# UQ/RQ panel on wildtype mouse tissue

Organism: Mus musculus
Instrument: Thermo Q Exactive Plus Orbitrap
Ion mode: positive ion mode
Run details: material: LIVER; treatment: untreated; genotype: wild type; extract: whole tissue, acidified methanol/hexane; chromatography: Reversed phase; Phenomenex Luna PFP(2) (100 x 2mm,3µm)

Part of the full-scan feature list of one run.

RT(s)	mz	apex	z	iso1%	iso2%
672	818.580	2.4e4	-	-	-
672	730.554	2.4e4	-	-	-
672	763.600	2.1e4	-	-	-
672	857.507	2.1e4	-	-	-
672	800.501	1.8e4	-	-	-
673	911.533	2.6e4	-	-	-
673	795.567	2.9e4	-	-	-
673	867.505	2.6e4	-	-	-
673	826.524	2.3e4	-	-	-
673	881.509	2.1e4	-	-	-
673	759.282	2.1e4	-	-	-
673	906.609	2.2e4	-	-	-
673	803.539	2.1e4	-	-	-
673	778.034	2.9e4	-	-	-
673	786.030	2.0e4	-	-	-
673	856.463	2.4e4	-	-	-
673	868.513	2.0e4	-	-	-
674	816.568	3.0e4	-	-	-
674	802.538	3.0e4	2	63	-
674	801.521	2.4e4	-	-	-
674	868.525	2.1e4	-	-	-
674	704.572	2.3e4	-	-	-
674	872.489	2.3e4	-	-	-
674	875.510	2.1e4	-	-	-
674	826.519	2.3e4	-	-	-
674	849.474	2.1e4	-	-	-
674	845.534	2.0e4	-	-	-
675	925.509	2.5e4	-	-	-
675	706.530	2.6e4	-	-	-
675	851.470	2.2e4	-	-	-
675	870.536	2.1e4	-	-	-
675	799.544	1.8e4	-	-	-
675	877.548	2.0e4	-	-	-
676	903.572	1.8e4	-	-	-
676	892.522	2.4e4	1	38	34
676	900.525	1.7e4	-	-	-
676	861.521	3.5e4	-	-	-
676	890.552	1.8e4	-	-	-
676	795.566	2.5e4	-	-	-
676	872.475	2.3e4	-	-	-
676	878.565	2.3e4	-	-	-
676	906.457	2.2e4	-	-	-
676	850.464	3.5e4	-	-	-
676	816.572	2.9e4	1	40	-
676	877.571	2.3e4	-	-	-
676	872.490	2.3e4	-	-	-
677	775.546	3.0e4	-	-	-
677	851.484	2.1e4	-	-	-
677	898.493	2.0e4	-	-	-
677	798.574	2.2e4	-	-	-
677	816.549	2.3e4	-	-	-
677	906.607	2.2e4	-	-	-
677	776.542	2.5e4	-	-	-
677	907.503	2.6e4	-	-	-
677	855.563	2.1e4	-	-	-
678	802.536	3.1e4	1	59	-
678	798.561	2.2e4	-	-	-
678	773.587	2.2e4	-	-	-
678	849.485	2.1e4	-	-	-
678	899.497	2.2e4	-	-	-
678	870.540	2.0e4	-	-	-
678	802.549	3.4e4	-	-	-
678	868.519	2.3e4	-	-	-
678	704.573	2.1e4	-	-	-
678	856.480	1.8e4	-	-	-
679	861.517	3.8e4	-	-	-
679	827.537	2.0e4	-	-	-
679	822.578	2.3e4	-	-	-
679	916.525	2.6e4	-	-	-
679	803.534	2.0e4	-	-	-
679	877.572	2.5e4	-	-	-
679	872.471	1.9e4	-	-	-
680	907.513	2.2e4	-	-	-
680	826.529	2.1e4	-	-	-
680	822.602	2.7e4	-	-	-
680	942.491	2.1e4	-	-	-
680	877.558	2.2e4	-	-	-
680	850.461	4.1e4	-	-	-
680	798.588	2.4e4	-	-	-
680	903.591	2.2e4	-	-	-
680	851.487	1.8e4	-	-	-
681	706.538	2.6e4	-	-	-
681	818.579	2.6e4	-	-	-
681	856.453	1.9e4	-	-	-
681	867.503	2.4e4	-	-	-
681	906.609	2.2e4	-	-	-
681	917.516	1.9e4	-	-	-
681	907.512	1.8e4	-	-	-
681	877.576	2.6e4	-	-	-
682	868.528	2.3e4	-	-	-
682	759.282	2.2e4	-	-	-
682	892.525	1.8e4	-	-	-
682	846.542	1.8e4	-	-	-
682	856.576	1.7e4	-	-	-
682	851.469	1.9e4	-	-	-
682	875.509	1.8e4	-	-	-
682	849.484	2.3e4	-	-	-
682	850.475	3.5e4	-	-	-
682	816.573	2.7e4	-	-	-
682	855.567	2.0e4	-	-	-
682	898.495	2.0e4	-	-	-
683	776.540	2.4e4	-	-	-
683	759.282	2.3e4	-	-	-
683	811.029	1.8e4	-	-	-
683	826.518	2.3e4	-	-	-
683	774.547	4.1e4	-	-	-
683	861.515	3.9e4	-	-	-
684	850.464	3.6e4	-	-	-
684	874.506	2.3e4	-	-	-
684	802.553	2.8e4	-	-	-
684	730.540	2.5e4	-	-	-
684	816.553	2.3e4	-	-	-
684	907.493	2.1e4	-	-	-
684	803.539	1.8e4	-	-	-
684	927.496	1.9e4	-	-	-
685	898.491	2.0e4	-	-	-
685	822.596	2.2e4	-	-	-
685	775.555	1.9e4	-	-	-
686	861.526	3.3e4	-	-	-
686	839.546	2.3e4	-	-	-
686	798.530	3.1e4	-	-	-
686	892.517	1.9e4	1	59	-
686	910.541	3.4e4	1	89	-
686	849.483	2.0e4	-	-	-
686	823.566	1.8e4	-	-	-
686	874.545	2.8e4	-	-	-
686	706.528	2.3e4	-	-	-
687	802.533	2.6e4	-	-	-
687	857.508	2.0e4	-	-	-
687	826.552	2.2e4	-	-	-
687	906.475	1.8e4	-	-	-
688	851.487	2.3e4	-	-	-
688	867.507	2.1e4	-	-	-
688	898.492	1.9e4	-	-	-
689	911.556	2.6e4	-	-	-
